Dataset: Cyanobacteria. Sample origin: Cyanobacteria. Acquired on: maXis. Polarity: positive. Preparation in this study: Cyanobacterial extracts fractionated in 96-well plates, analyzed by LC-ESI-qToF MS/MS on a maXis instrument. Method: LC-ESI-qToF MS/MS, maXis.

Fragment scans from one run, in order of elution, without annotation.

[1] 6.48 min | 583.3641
<peaks>
581.337;2930
581.273;10000
581.228;3390
574.723;2989
553.865;3562
513.998;3046
405.000;2759
381.273;2702
319.022;2930
285.025;2930
277.144;2989
231.121;2930
173.045;2702
70.970;2702
</peaks>

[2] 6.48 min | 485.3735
<peaks>
437.191;5618
389.284;10000
359.205;8876
341.301;7865
338.960;5283
291.247;6291
249.187;5283
243.126;7076
201.091;5394
179.809;5506
165.089;8765
139.039;6741
133.982;6179
121.121;5394
</peaks>

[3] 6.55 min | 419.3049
<peaks>
417.216;5521
416.272;5046
414.143;6093
371.198;8666
350.916;4950
340.210;6284
333.174;5617
301.139;5809
288.919;6664
287.118;5142
275.123;10000
273.143;5430
263.139;4950
255.175;5142
</peaks>

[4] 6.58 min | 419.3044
<peaks>
384.056;4434
379.189;4434
372.291;4537
292.202;5362
292.131;4537
271.334;5051
249.099;4537
241.116;4743
183.081;4846
182.081;9486
166.997;4434
136.072;10000
105.078;5362
100.099;7013
</peaks>

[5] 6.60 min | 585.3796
<peaks>
583.294;8101
582.238;7604
525.782;4302
485.246;4603
433.247;5202
422.270;4702
421.271;10000
367.167;5000
338.872;5702
291.091;4401
254.902;4302
217.117;6102
189.084;5202
189.040;5400
</peaks>

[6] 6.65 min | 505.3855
<peaks>
503.132;6968
472.267;10000
465.145;7577
363.148;6968
277.144;8032
263.116;6667
205.968;7423
193.059;7275
185.077;7577
167.035;6820
161.134;7122
139.074;6667
131.083;7423
98.029;7878
</peaks>

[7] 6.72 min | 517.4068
<peaks>
429.989;9259
415.809;8150
402.154;9075
376.184;9075
317.173;7966
301.183;9259
271.166;9259
222.145;8150
219.210;8150
214.066;10000
204.088;7966
192.071;8891
173.079;9259
104.107;8333
</peaks>

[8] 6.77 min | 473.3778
<peaks>
471.299;10000
449.249;5452
431.815;5452
426.887;7013
426.690;5452
362.936;5974
341.239;6755
313.276;5587
283.234;6233
239.134;6103
235.168;6625
209.102;5452
177.137;6884
153.053;6884
</peaks>

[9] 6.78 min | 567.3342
<peaks>
565.363;6867
538.257;5988
495.269;8294
494.265;10000
492.323;2857
479.244;5496
436.265;2527
436.238;2802
435.252;3956
422.236;9452
421.238;6375
408.227;2583
309.169;2748
226.952;5054
</peaks>

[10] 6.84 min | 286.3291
<peaks>
284.331;3561
284.291;3089
268.290;2960
261.148;4635
254.140;2575
247.155;2403
245.116;2231
238.126;2231
232.120;2231
225.133;2318
224.130;10000
187.176;2446
167.149;2359
116.151;2274
</peaks>

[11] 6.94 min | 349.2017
<peaks>
347.226;7878
301.224;6971
294.199;8635
287.196;6664
284.890;7424
280.274;8029
280.174;8635
271.314;6513
270.109;7122
248.145;10000
231.174;9092
181.146;7878
115.973;8185
97.968;8332
</peaks>

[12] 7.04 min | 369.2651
<peaks>
367.275;10000
367.221;5480
366.249;4350
346.108;5219
325.194;4089
321.251;4089
306.982;4871
299.197;6523
287.314;4263
220.937;4437
215.180;4697
204.085;5045
202.074;4350
105.070;4263
</peaks>

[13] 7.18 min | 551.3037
<peaks>
534.253;9581
533.245;10000
530.763;7082
526.974;6668
523.685;7915
518.261;6805
474.766;9859
464.253;7915
430.868;6805
419.200;6527
387.715;6527
358.197;6946
331.936;7638
260.827;6391
</peaks>

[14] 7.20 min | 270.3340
<peaks>
263.149;5528
241.967;7763
240.113;6183
229.044;8291
228.201;5528
228.108;7369
223.174;6841
217.195;6183
210.064;5790
192.093;5661
191.071;5661
158.960;10000
136.974;6054
121.066;5922
</peaks>

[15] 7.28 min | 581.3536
<peaks>
579.367;2391
554.271;4739
553.284;10000
552.263;2303
537.274;2652
525.275;3087
495.268;2826
494.265;4302
480.238;2260
479.246;2956
422.238;4782
421.231;2826
420.201;2348
299.272;2607
</peaks>

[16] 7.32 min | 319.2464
<peaks>
317.203;10000
303.224;4636
277.233;5909
258.994;4543
257.159;5452
242.280;5000
230.972;4089
226.102;5180
220.978;5909
194.883;4363
187.113;4543
133.098;4363
123.113;4636
95.094;4543
</peaks>

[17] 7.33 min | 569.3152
<peaks>
567.294;10000
542.282;2346
541.278;4033
496.245;5599
494.268;3292
482.226;3415
481.220;4197
479.232;2469
468.256;4239
453.224;2304
437.235;3128
423.215;3209
410.392;2594
395.213;2922
</peaks>

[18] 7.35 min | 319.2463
<peaks>
317.206;10000
317.152;6214
313.709;6619
275.133;6484
272.154;6078
259.113;7566
258.127;6484
251.201;5673
226.155;5943
219.065;5808
167.929;6484
162.991;6349
162.973;8239
129.072;5538
</peaks>

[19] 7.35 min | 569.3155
<peaks>
567.295;10000
509.256;1042
496.243;1143
495.227;1243
494.263;4749
479.248;2725
469.296;1143
438.177;982
435.253;1042
423.208;1383
395.215;1302
198.197;1022
189.068;1243
146.064;1122
</peaks>

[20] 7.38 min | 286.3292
<peaks>
261.148;2963
255.146;2784
254.139;10000
240.142;6955
239.133;3797
233.131;2306
231.137;2182
224.130;3440
216.114;3087
211.122;1987
210.114;3282
209.107;3424
204.114;3582
195.090;2679
</peaks>

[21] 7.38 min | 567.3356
<peaks>
547.308;2864
502.298;2584
495.263;2584
494.271;10000
493.333;2752
493.246;5727
481.187;2414
480.242;2414
450.257;2472
435.254;5448
433.176;3089
255.111;2414
226.955;2472
134.108;2528
</peaks>

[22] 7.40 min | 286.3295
<peaks>
284.328;4664
268.953;1980
261.152;3706
254.139;10000
245.144;1980
240.143;9262
239.133;4377
238.123;5238
233.134;3099
225.137;3099
224.128;3290
210.114;2588
203.111;2875
203.088;1948
</peaks>

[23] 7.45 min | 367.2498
<peaks>
365.252;5776
345.202;6196
344.090;5916
334.118;8308
329.229;6336
329.164;10000
328.158;6476
326.163;6476
304.264;6622
244.117;7182
239.087;6902
210.110;6476
209.153;7888
177.081;6196
</peaks>

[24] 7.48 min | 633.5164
<peaks>
338.241;715
337.236;433
336.202;433
335.201;682
333.209;449
321.237;1190
320.269;457
320.228;2096
319.222;10000
317.123;474
305.153;457
270.335;449
235.130;740
213.885;491
</peaks>

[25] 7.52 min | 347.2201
<peaks>
345.238;10000
297.227;3472
270.315;3057
257.193;3057
233.921;2986
191.993;3126
189.125;3265
185.037;2986
170.159;3680
149.093;3194
129.081;3472
128.109;2986
117.072;3403
64.044;5071
</peaks>

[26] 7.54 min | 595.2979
<peaks>
568.259;2770
567.261;2635
536.239;3388
535.232;10000
533.269;1586
508.207;2097
507.234;1532
494.226;1962
463.204;1801
462.210;1748
446.241;1560
436.224;1829
434.211;2179
341.173;2232
</peaks>

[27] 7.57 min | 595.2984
<peaks>
593.388;1946
567.274;3131
566.233;2311
536.233;4408
535.232;10000
508.221;2523
507.200;2006
493.226;1824
483.272;1733
463.209;5258
450.244;1733
429.807;1733
319.225;1793
309.809;1793
</peaks>

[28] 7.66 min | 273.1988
<peaks>
271.155;3854
270.318;2569
256.114;2569
249.243;3715
248.229;4497
232.229;2799
231.223;2751
230.220;10000
229.215;6512
194.053;2476
192.186;2476
150.098;2706
109.100;4129
104.032;2524
</peaks>

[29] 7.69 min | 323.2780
<peaks>
321.233;10000
305.954;5446
303.196;4554
293.220;4259
292.229;4554
290.222;4751
285.283;8117
280.127;4357
244.139;5545
218.771;5741
214.048;4157
210.976;4455
179.100;4157
95.088;4455
</peaks>

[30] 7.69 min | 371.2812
<peaks>
369.290;8264
369.249;10000
352.255;7826
330.939;6669
314.051;6810
309.144;6810
294.868;6810
289.125;6376
276.174;8984
273.181;9563
270.325;6669
243.129;6669
205.084;7100
129.070;6232
</peaks>
